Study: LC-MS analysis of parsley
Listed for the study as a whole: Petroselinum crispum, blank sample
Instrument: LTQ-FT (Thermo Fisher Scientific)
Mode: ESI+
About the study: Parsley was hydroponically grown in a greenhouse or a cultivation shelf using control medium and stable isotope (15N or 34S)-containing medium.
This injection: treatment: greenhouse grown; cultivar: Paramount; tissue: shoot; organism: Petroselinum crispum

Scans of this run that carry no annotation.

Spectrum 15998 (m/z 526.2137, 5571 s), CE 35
# M/Z,norm. int.
509.1643,100
507.1966,87
508.2280,79
377.3856,57
391.1799,38
327.2578,38
407.4663,36
252.9323,33
466.3030,31
480.3628,31

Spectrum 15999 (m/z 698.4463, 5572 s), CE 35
# M/Z,norm. int.
501.3959,100
645.2400,48
681.5658,28
476.6786,24
652.3340,21
680.2314,20
638.4234,16
317.0795,16
666.3192,15
389.4480,14

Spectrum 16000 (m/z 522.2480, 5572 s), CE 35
# M/Z,norm. int.
504.5131,100
503.6651,29
505.4562,14
486.2490,11
388.4489,10
477.5081,10
184.1063,9
461.1884,9
337.3666,8
358.0461,7

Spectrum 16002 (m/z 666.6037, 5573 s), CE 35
# M/Z,norm. int.
648.2033,100
504.3384,28
631.0659,16
610.3400,14
599.6581,12
512.3294,10
521.4493,9
609.5588,9
568.6349,9
620.2620,8

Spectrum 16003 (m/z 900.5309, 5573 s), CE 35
# M/Z,norm. int.
868.7324,100
840.0176,49
883.3587,41
630.8082,40
762.4086,37
559.0180,31
485.4459,30
712.5497,29
547.1593,29
635.3156,23

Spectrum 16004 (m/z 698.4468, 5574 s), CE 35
# M/Z,norm. int.
501.4418,100
679.8387,65
645.5051,23
680.5804,22
662.5298,22
663.3676,16
668.4277,13
435.1300,11
595.4127,11
486.2097,11

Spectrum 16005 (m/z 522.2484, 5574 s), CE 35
# M/Z,norm. int.
504.3483,100
505.0910,47
503.3809,25
506.1896,12
296.9963,10
476.3412,9
184.0839,9
472.0500,7
512.8887,6
317.1787,6

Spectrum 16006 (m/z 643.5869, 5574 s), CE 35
# M/Z,norm. int.
626.4759,100
459.2318,53
627.2988,37
577.4833,35
609.0980,33
590.9853,27
580.3074,25
525.9348,21
293.0448,19
599.2267,18

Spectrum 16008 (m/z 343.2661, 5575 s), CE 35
# M/Z,norm. int.
325.2793,100
301.2033,15
123.0618,9
307.1208,5
109.0001,5
175.0107,4
296.9362,4
269.0563,4
255.0605,4
247.2558,3

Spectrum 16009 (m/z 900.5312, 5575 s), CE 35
# M/Z,norm. int.
882.2859,100
583.3422,86
585.8371,78
736.6156,62
856.6020,59
863.8048,59
837.4827,56
864.8784,56
674.3913,49
400.2740,49

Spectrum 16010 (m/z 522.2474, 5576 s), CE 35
# M/Z,norm. int.
504.4274,100
505.2518,43
503.2961,25
337.3564,17
486.3810,14
419.3976,13
512.9031,10
463.7200,9
478.4641,8
257.1646,8

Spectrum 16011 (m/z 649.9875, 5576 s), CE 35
# M/Z,norm. int.
631.2835,100
593.3404,76
632.4989,49
589.7172,41
270.9381,30
591.7595,28
589.0203,22
575.2903,21
561.5317,19
590.5947,18

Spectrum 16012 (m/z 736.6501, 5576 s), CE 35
# M/Z,norm. int.
719.3710,100
718.3575,90
547.6238,83
270.9586,80
676.0948,78
620.3155,59
677.1230,58
576.6431,56
704.6008,55
591.1246,54

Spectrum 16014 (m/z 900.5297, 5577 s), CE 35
# M/Z,norm. int.
853.3282,100
770.7159,63
758.3369,48
538.3802,38
405.2640,37
624.7376,36
882.6592,34
710.7136,33
883.7834,31
630.7752,28

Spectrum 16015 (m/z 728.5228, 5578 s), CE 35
# M/Z,norm. int.
599.4793,100
711.0983,88
531.4359,58
710.0086,32
513.2381,29
549.5945,26
693.1962,25
596.3276,20
554.5024,19
630.2563,17

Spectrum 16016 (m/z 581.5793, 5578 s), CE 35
# M/Z,norm. int.
521.3024,100
563.4926,81
295.1871,56
564.4703,56
393.1797,52
562.8076,44
535.0958,41
287.0215,40
407.4813,29
309.3289,27

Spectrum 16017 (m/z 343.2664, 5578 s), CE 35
# M/Z,norm. int.
325.2715,100
123.0209,6
109.0606,4
307.2659,4
301.2341,4
255.1024,3
175.2139,3
137.1423,2
311.3798,2

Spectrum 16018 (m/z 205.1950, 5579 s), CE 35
# M/Z,norm. int.
149.0588,100
135.1059,52
108.9882,46
121.0074,36
94.8915,31
163.1571,20
123.0700,19
81.0496,9
106.9948,9
177.0816,5

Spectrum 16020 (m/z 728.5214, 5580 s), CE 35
# M/Z,norm. int.
599.5055,100
710.8799,87
711.5790,52
531.4688,37
692.3209,34
682.2041,22
647.9794,16
710.0305,14
581.9850,14
213.1298,13

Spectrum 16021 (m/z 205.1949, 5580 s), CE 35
# M/Z,norm. int.
149.1342,100
135.1116,57
109.0204,44
121.0500,37
94.9220,32
163.0795,23
122.9560,20
107.0601,10
80.9821,7
177.0845,5

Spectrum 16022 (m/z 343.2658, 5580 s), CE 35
# M/Z,norm. int.
325.1719,100
301.3227,7
108.9863,5
174.9774,4
123.0521,4
137.0610,4
307.2415,3
249.2421,3
111.0785,3
247.2151,3

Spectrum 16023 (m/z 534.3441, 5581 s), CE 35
# M/Z,norm. int.
516.3713,100
515.6032,40
517.5002,33
379.8649,22
499.2639,21
490.3869,20
475.1839,20
339.1245,19
279.0905,19
474.3476,19

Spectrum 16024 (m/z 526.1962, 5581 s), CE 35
# M/Z,norm. int.
507.5424,100
508.4265,84
391.3089,56
310.0796,46
468.3196,37
426.3396,28
385.2856,26
295.0676,24
438.2910,21
309.2230,21

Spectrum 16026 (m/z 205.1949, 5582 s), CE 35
# M/Z,norm. int.
149.0278,100
134.9782,55
109.0030,43
120.9615,36
94.9323,32
163.0572,24
123.0946,20
106.9698,10
177.0015,6
80.9390,5

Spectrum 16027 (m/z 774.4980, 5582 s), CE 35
# M/Z,norm. int.
756.4908,100
423.1806,43
686.1973,33
714.4814,24
744.0296,18
491.2618,18
653.4343,17
730.3851,15
444.4153,15
739.1174,14

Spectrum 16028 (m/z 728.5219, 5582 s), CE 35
# M/Z,norm. int.
710.5942,100
599.5660,94
531.3378,66
513.2159,57
693.4015,29
711.5976,20
622.4723,20
327.4022,18
709.7836,18
439.4055,17

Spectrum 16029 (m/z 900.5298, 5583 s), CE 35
# M/Z,norm. int.
624.5988,100
827.2822,98
291.3184,88
453.1093,71
397.2563,69
500.8920,68
799.2866,64
554.2187,62
800.9717,62
278.8337,60

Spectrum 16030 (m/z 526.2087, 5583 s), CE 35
# M/Z,norm. int.
507.4839,100
508.5250,68
391.3194,56
467.3075,44
509.5870,43
490.0235,37
353.7379,36
498.4459,36
379.4268,34
493.4544,33

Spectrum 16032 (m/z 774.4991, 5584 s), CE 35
# M/Z,norm. int.
756.6215,100
630.5601,78
571.9811,77
738.1837,72
662.3757,69
545.4753,65
698.8286,54
525.4816,53
573.3181,48
612.3400,46

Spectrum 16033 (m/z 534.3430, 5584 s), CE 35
# M/Z,norm. int.
516.2740,100
517.2548,60
498.4597,24
474.7119,22
474.0397,19
476.1756,19
332.0720,16
329.2823,14
402.2803,14
238.1016,11

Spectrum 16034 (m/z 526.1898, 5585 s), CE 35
# M/Z,norm. int.
508.2354,100
509.2672,78
507.1728,50
341.2300,39
353.3572,26
463.4598,24
495.3441,23
297.2081,22
335.0798,22
477.3266,21

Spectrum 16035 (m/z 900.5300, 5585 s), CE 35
# M/Z,norm. int.
827.3801,100
883.4274,40
715.3484,40
475.3926,37
615.7298,36
582.9034,36
294.6763,35
841.7236,32
796.3614,31
404.9868,29

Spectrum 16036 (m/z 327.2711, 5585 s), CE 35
# M/Z,norm. int.
311.1641,100
251.0863,16
255.2112,12
252.9720,12
283.3149,9
293.2456,7
249.2781,6
183.0382,6
297.2535,5
175.1165,5

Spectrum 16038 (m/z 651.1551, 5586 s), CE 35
# M/Z,norm. int.
271.0123,100
519.1288,69
565.1266,7
433.2231,5
475.2091,4
633.4269,3
403.2530,2

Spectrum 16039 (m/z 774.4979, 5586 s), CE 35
# M/Z,norm. int.
545.4030,100
756.5306,91
522.7509,53
654.9807,50
387.4291,36
640.4869,35
471.4139,34
737.6682,32
443.1558,31
517.6833,29

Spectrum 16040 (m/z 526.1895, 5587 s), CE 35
# M/Z,norm. int.
507.5734,100
509.5713,35
253.0522,34
309.8022,24
321.3091,23
480.3798,20
396.3118,20
367.2687,18
391.1292,17
435.4352,17

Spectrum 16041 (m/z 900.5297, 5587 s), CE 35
# M/Z,norm. int.
884.2143,100
869.9239,95
707.0228,65
325.1801,57
657.0480,46
301.0267,40
367.3648,39
841.7114,34
361.2183,33
271.2072,31

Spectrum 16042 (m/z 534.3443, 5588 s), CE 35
# M/Z,norm. int.
516.4142,100
474.3730,39
319.2531,33
493.4825,32
475.5070,27
306.2202,26
406.4803,25
431.0825,25
268.9498,24
499.2252,19

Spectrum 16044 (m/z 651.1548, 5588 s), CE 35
# M/Z,norm. int.
271.1110,100
519.1483,63
565.0662,5
433.0495,5
632.7116,4
403.2491,4
475.0610,4
501.2500,2

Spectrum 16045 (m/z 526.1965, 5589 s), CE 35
# M/Z,norm. int.
509.3762,100
507.3710,75
508.4290,61
368.3705,38
438.3666,34
494.7880,27
468.4396,26
490.2820,25
335.2189,24
309.9302,23

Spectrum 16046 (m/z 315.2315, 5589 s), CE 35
# M/Z,norm. int.
175.0738,100
173.1439,80
283.2205,43
151.1049,31
297.2019,16
265.0634,15
133.1263,9
171.1304,8
123.0724,5
255.1144,4

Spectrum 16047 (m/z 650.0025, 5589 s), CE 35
# M/Z,norm. int.
631.4177,100
632.5649,86
519.4882,79
589.4773,79
592.8784,62
613.3522,42
591.4742,38
590.5571,37
373.0854,37
407.4564,32

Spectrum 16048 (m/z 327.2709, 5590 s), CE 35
# M/Z,norm. int.
311.1531,100
252.9729,30
255.1131,20
283.3014,9
297.1468,8
183.0677,7
251.0301,7
293.1062,6
181.1403,5
165.0880,5

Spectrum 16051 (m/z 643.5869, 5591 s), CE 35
# M/Z,norm. int.
625.3340,100
607.9467,97
409.3906,77
585.6379,72
569.4483,61
555.3523,56
583.3145,52
367.2599,48
607.1746,45
353.2999,42

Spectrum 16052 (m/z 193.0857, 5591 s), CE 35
# M/Z,norm. int.
160.9386,100

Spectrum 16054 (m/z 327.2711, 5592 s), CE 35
# M/Z,norm. int.
311.2309,100
252.9599,31
255.0344,19
250.9731,10
297.1340,9
197.1794,6
283.0780,6
249.2910,6
293.3083,6
136.8325,4

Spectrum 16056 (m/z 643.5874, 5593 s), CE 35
# M/Z,norm. int.
625.5588,100
611.4976,38
583.1871,37
255.1630,31
557.4066,30
585.4007,29
511.2463,28
267.2017,25
556.6240,25
626.4294,24

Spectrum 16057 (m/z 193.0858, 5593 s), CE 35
# M/Z,norm. int.
160.9349,100

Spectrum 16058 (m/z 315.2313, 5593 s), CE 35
# M/Z,norm. int.
173.2035,100
175.1375,92
283.1774,48
151.0730,30
297.1100,14
265.2256,11
132.9969,9
123.0219,9
118.9971,5
171.0137,5

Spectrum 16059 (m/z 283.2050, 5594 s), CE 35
# M/Z,norm. int.
265.1660,100
225.2107,77
223.1670,47
209.1376,27
247.1027,9
171.1516,7
227.2358,7
157.0469,6
241.1854,6
149.1503,6

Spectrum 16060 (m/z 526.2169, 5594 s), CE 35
# M/Z,norm. int.
507.3354,100
508.2940,78
410.6880,33
509.1671,30
466.2671,29
277.2068,24
283.0891,24
424.1941,23
437.2355,22
409.2406,19

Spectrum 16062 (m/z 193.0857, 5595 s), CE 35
# M/Z,norm. int.
160.9753,100

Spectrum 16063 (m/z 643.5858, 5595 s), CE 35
# M/Z,norm. int.
625.2538,100
581.5472,55
569.3813,50
555.4965,49
583.3376,45
423.2504,44
495.2011,42
458.4261,41
397.2451,41
626.4667,38

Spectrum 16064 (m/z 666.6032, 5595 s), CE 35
# M/Z,norm. int.
648.4462,100
606.6077,16
547.2415,15
616.4793,15
608.3690,15
635.4338,15
487.4834,13
649.3530,11
611.0004,10
514.0330,9

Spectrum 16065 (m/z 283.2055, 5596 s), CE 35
# M/Z,norm. int.
265.1640,100
225.1677,63
223.1980,52
209.1744,32
241.2001,7
237.0571,7
171.0428,6
213.0559,6
255.0513,6
157.0508,5

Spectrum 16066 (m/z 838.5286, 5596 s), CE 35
# M/Z,norm. int.
778.4257,100
776.4637,55
820.4958,51
492.1769,49
509.6960,44
593.6677,42
764.8491,36
626.4681,31
779.7280,29
633.2302,25

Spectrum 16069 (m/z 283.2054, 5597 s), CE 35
# M/Z,norm. int.
265.1552,100
225.0976,78
223.1224,47
209.1937,36
211.1535,7
95.0203,6
120.9150,6
171.0946,6
227.1226,6
159.0136,6

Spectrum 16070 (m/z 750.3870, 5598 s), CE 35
# M/Z,norm. int.
588.3120,100
570.4484,20
732.2574,2

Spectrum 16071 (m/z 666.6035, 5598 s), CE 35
# M/Z,norm. int.
648.2083,100
631.1922,75
311.2569,68
629.7609,66
578.3700,64
649.0462,55
213.2633,40
553.3580,40
577.6558,39
554.6174,36

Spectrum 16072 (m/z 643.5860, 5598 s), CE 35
# M/Z,norm. int.
608.9097,100
626.5665,85
570.2714,80
287.2272,51
572.1597,50
627.3566,48
600.5560,44
558.8978,39
579.1553,36
556.5435,33

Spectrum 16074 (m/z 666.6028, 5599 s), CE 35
# M/Z,norm. int.
648.4304,100
606.4676,47
577.7169,39
649.2879,30
365.4275,25
287.2158,21
616.7015,21
336.1037,20
630.3015,19
482.5276,17

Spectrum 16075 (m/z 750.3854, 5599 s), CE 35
# M/Z,norm. int.
588.2419,100
570.4614,22

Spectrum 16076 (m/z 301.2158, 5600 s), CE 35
# M/Z,norm. int.
283.1859,100
286.0502,33
265.2194,15
233.0744,15
243.1187,11
255.2141,6
287.0493,5
259.2881,5
213.1745,5
175.0307,4

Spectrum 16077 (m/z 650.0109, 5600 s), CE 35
# M/Z,norm. int.
631.4595,100
593.2488,37
589.3093,36
271.0976,26
632.3376,24
348.9813,14
630.8194,12
613.3325,11
500.9246,11
478.2895,11

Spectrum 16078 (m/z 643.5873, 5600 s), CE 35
# M/Z,norm. int.
626.3112,100
608.3326,56
601.5515,42
490.7526,36
627.2883,33
459.3365,31
600.2112,31
594.8857,30
570.1979,28
486.8330,25

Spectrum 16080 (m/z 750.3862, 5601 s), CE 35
# M/Z,norm. int.
588.2833,100
570.4479,17

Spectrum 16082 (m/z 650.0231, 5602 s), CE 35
# M/Z,norm. int.
631.2819,100
632.0234,60
589.0739,53
271.1127,38
593.5394,27
613.5325,25
592.4990,24
503.5822,18
429.3246,18
395.3995,18

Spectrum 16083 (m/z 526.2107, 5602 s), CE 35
# M/Z,norm. int.
507.3330,100
508.7026,86
509.4216,80
293.3500,53
271.0741,52
463.2908,49
407.8713,47
283.3190,47
339.2797,46
425.4619,46

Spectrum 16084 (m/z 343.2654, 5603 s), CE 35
# M/Z,norm. int.
325.2922,100
301.1411,8
307.2777,7
284.2820,7
249.1023,5
123.0902,4
315.2806,4
175.1669,4
311.3531,3
213.0585,3

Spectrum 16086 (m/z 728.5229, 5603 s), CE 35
# M/Z,norm. int.
599.5744,100
710.7056,87
531.3887,41
451.3436,28
711.5275,27
513.4230,27
675.6075,25
709.8677,21
371.3013,21
598.4803,20

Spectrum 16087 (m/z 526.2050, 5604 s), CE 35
# M/Z,norm. int.
509.2131,100
507.3312,99
508.2592,73
467.4499,47
466.4749,44
468.2714,33
434.4943,30
479.5302,30
340.2342,27
376.3994,26

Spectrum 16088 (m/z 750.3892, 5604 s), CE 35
# M/Z,norm. int.
589.3278,100
588.4333,26
571.3775,16
733.2648,5
570.3757,4
676.3277,2

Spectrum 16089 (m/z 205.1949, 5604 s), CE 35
# M/Z,norm. int.
149.0093,100
135.0548,56
109.0335,46
120.9743,37
163.1166,31
94.9907,25
122.9972,19
106.9795,13
187.0309,9
80.9837,8

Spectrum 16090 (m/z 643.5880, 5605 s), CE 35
# M/Z,norm. int.
626.2653,100
627.3734,55
609.2265,45
584.4593,34
459.1652,29
347.3431,23
611.6840,23
382.1530,18
419.4649,17
399.1932,17

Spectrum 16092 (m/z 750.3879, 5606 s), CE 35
# M/Z,norm. int.
589.3895,100
588.4544,33
571.3928,17
570.4261,5
519.4949,4
733.1129,3

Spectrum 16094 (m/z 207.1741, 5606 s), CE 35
# M/Z,norm. int.
189.0630,100
122.9049,43
133.0846,28
150.9823,23
147.0013,15
161.0164,12
149.1333,10
119.0171,8
94.9812,6
106.9917,5

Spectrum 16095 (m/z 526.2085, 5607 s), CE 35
# M/Z,norm. int.
509.3217,100
508.3661,96
507.5258,64
491.4149,37
356.3335,35
476.9785,24
438.3647,23
494.4387,18
373.2164,15
191.1386,14

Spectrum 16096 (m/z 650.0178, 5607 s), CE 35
# M/Z,norm. int.
631.3753,100
632.5672,81
589.3734,53
591.7813,37
593.3807,32
613.7801,29
491.2574,27
614.7991,22
475.5430,21
590.9465,21

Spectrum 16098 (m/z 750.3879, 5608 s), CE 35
# M/Z,norm. int.
589.3713,100
588.2093,24
571.4822,13
570.7354,6
733.5455,4

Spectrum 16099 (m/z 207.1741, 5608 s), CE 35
# M/Z,norm. int.
189.1160,100
123.0883,46
133.0963,29
151.0897,25
147.0972,15
160.9894,12
149.0985,11
119.0427,7
95.0678,5
109.0843,4

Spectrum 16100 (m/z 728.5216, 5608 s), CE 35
# M/Z,norm. int.
710.8688,100
599.4095,76
531.5784,59
668.5500,26
682.4221,24
534.8743,23
430.4554,23
675.2156,22
270.9846,21
481.3563,21

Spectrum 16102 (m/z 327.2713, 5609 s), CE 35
# M/Z,norm. int.
310.1581,100
250.3150,8
282.0920,5
311.1455,5
249.2635,5
228.2787,4
297.0317,4
130.0013,3
213.1278,3
227.1685,3

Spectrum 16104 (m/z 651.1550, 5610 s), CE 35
# M/Z,norm. int.
272.1390,100
271.0577,97
520.2187,96
519.2479,45
633.4012,15
434.0540,10
566.2653,9
634.3365,8
476.2354,6
403.1991,5

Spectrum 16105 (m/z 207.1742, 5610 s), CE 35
# M/Z,norm. int.
189.1038,100
122.9887,46
133.0245,30
151.0887,27
147.0603,15
149.0911,12
161.0788,11
119.0512,7
94.9490,5
107.0501,5

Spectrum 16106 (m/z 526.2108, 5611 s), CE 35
# M/Z,norm. int.
508.3261,100
509.4193,76
507.3440,70
467.5484,57
317.1663,31
410.0709,20
468.3219,20
451.9337,19
480.2582,18
490.2094,18

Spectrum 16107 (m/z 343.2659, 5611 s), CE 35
# M/Z,norm. int.
325.2761,100
301.3271,7
123.0502,6
249.2047,5
307.3076,4
137.1582,4
255.1263,3
300.6851,3
175.1205,2
108.9495,2

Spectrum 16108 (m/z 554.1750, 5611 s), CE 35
# M/Z,norm. int.
535.2426,100
537.1456,60
536.1485,55
479.2413,49
493.3880,46
518.6522,28
519.3423,23
465.1895,23
494.3311,21
339.3104,21

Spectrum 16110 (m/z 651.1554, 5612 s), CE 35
# M/Z,norm. int.
271.1226,100
519.1014,54
565.0233,5
432.9195,4
475.0607,3

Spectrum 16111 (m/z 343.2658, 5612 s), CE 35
# M/Z,norm. int.
325.1633,100
301.2451,9
123.0134,7
307.2496,5
249.2909,5
109.0549,4
175.1348,4
297.1937,4
111.0453,3
137.1177,3

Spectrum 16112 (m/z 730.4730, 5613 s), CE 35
# M/Z,norm. int.
533.4119,100
501.3168,85
677.4660,58
695.1987,53
453.1985,48
712.4899,35
483.5012,24
645.3582,21
363.2545,17
699.6960,17

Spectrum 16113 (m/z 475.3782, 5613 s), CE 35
# M/Z,norm. int.
271.1421,100
457.4164,27
439.3636,21
415.4554,12
417.3885,9
401.3168,9
345.3261,7
223.1863,7
459.3741,7
387.1655,7

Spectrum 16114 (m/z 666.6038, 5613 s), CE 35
# M/Z,norm. int.
649.6462,100
535.2903,45
287.0072,40
632.3133,25
579.2513,20
607.4623,19
495.3049,18
421.3835,16
375.2297,16
509.4183,16

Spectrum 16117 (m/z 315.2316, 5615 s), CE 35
# M/Z,norm. int.
175.1252,100
173.1153,93
283.1562,35
151.0711,35
297.2690,19
133.0788,14
255.1390,13
265.0542,12
171.0561,5
118.9043,4

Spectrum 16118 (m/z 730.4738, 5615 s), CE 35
# M/Z,norm. int.
533.2608,100
677.3929,76
501.5045,72
712.6150,28
694.6276,18
711.7001,18
453.2376,16
695.2936,16
670.1475,15
601.7063,15

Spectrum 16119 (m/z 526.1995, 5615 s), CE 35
# M/Z,norm. int.
508.2602,100
509.2553,82
438.2690,40
468.2725,39
295.0966,35
412.3042,34
358.1412,29
235.1305,27
440.7261,26
312.9382,25

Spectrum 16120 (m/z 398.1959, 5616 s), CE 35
# M/Z,norm. int.
380.2923,100
381.3048,70
379.3779,52
221.2383,44
338.3414,19
357.2285,17
366.0934,16
298.3428,16
247.0539,14
249.1225,11

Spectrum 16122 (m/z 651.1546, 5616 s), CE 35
# M/Z,norm. int.
271.0952,100
519.1642,59
565.0933,6
433.1123,4
475.1320,3
633.0851,3

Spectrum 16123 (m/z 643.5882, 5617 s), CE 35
# M/Z,norm. int.
625.2557,100
585.3262,78
511.3559,63
495.2435,53
413.1123,49
457.2198,48
469.1317,44
625.9235,43
583.5874,43
523.5540,41

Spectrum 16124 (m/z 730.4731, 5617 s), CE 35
# M/Z,norm. int.
533.3301,100
501.5200,90
677.5718,60
694.8238,60
676.8901,39
712.7346,24
711.9376,21
519.3843,20
645.5047,17
657.7670,13

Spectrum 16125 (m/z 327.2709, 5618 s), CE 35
# M/Z,norm. int.
311.1228,100
252.9630,16
255.0756,13
250.8955,10
297.2635,7
312.0982,5
197.1667,4
282.8961,4
175.0604,4
293.0462,4
